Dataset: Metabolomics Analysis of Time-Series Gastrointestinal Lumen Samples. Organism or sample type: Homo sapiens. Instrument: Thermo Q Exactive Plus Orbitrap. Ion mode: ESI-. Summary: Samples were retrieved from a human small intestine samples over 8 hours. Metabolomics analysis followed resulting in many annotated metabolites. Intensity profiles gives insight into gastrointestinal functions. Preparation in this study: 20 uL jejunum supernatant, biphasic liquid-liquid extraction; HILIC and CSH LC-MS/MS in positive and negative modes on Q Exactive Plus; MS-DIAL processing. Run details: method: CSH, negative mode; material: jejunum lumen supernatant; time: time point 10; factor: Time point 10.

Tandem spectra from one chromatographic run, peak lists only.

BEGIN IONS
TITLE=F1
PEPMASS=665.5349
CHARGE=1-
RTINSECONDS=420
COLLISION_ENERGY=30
82.9898 83
164.1250 77
335.0194 100
446.2631 97
523.6403 79
END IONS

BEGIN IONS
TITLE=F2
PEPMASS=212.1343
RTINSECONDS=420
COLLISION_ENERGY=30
92.0490 34
134.0265 6
136.0421 26
140.9999 37
146.0960 53
148.1116 100
156.0107 23
197.1179 5
212.1367 6
END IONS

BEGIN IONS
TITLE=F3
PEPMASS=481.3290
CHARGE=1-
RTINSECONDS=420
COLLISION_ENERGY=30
96.9850 43
101.0782 42
304.1860 41
304.2227 100
391.2344 77
476.5385 47
END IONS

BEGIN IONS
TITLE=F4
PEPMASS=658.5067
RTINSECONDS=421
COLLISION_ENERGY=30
76.3675 87
85.0376 88
146.0846 88
180.5179 95
588.4680 100
END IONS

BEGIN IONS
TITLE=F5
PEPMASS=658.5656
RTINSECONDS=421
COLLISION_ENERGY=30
94.8659 59
186.0709 69
201.2487 97
249.7355 59
261.7134 63
480.2966 100
END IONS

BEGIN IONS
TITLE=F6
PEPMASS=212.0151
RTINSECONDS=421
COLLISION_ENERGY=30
92.0490 31
134.0266 5
136.0420 25
140.9998 34
146.0959 45
148.1116 100
156.0110 20
END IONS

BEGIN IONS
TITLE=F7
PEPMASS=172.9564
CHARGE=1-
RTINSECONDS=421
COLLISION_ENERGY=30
76.9685 2
154.9150 1
154.9458 100
172.9564 22
END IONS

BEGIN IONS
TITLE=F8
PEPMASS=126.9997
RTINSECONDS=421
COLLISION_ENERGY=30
72.4035 89
121.3832 100
END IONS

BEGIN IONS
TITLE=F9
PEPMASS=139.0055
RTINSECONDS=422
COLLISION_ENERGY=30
96.9585 100
110.6230 3
139.0055 29
END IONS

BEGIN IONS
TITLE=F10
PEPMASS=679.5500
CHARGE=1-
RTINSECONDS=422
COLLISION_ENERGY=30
70.0121 63
86.1938 68
99.6347 62
119.8190 77
145.0114 91
304.2230 100
END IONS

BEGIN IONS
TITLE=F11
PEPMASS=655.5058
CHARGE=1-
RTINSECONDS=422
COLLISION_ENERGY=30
124.0652 74
202.9821 70
243.1733 81
530.9594 100
END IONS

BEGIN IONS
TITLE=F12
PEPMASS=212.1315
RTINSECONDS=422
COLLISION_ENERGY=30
92.0489 30
136.0421 21
140.9999 35
146.0960 48
148.1116 100
156.0111 22
END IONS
